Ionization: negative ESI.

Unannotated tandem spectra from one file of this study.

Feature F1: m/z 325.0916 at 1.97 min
strong (above 30% of base peak):
163.037; 325.092
medium (10-30%):
165.037
weak (below 10%):
161.042; 164.040; 167.032

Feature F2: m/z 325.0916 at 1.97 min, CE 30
strong (above 30% of base peak):
163.037; 119.047

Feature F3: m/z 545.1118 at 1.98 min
strong (above 30% of base peak):
545.112; 535.082
medium (10-30%):
299.076; 499.106; 537.078
weak (below 10%):
536.085; 500.109; 300.078; 538.079

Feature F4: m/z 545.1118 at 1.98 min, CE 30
strong (above 30% of base peak):
96.860; 72.282; 72.286

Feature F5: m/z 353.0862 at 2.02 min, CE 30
strong (above 30% of base peak):
191.053; 353.086
medium (10-30%):
179.031; 135.042

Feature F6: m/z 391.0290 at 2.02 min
strong (above 30% of base peak):
391.029
medium (10-30%):
325.149
weak (below 10%):
326.152

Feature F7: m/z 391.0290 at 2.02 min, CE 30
strong (above 30% of base peak):
391.029; 300.997

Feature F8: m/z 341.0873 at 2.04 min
strong (above 30% of base peak):
341.088
medium (10-30%):
285.060
weak (below 10%):
315.071; 286.063

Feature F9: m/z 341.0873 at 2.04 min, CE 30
strong (above 30% of base peak):
161.022; 96.857; 89.022; 59.012; 179.032; 71.012

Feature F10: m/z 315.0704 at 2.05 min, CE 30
strong (above 30% of base peak):
109.027; 153.016

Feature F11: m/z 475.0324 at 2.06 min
strong (above 30% of base peak):
475.032; 402.544
medium (10-30%):
379.542
weak (below 10%):
403.547; 401.545; 380.544; 378.544

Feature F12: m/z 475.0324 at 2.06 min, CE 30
strong (above 30% of base peak):
96.863; 96.856; 391.027
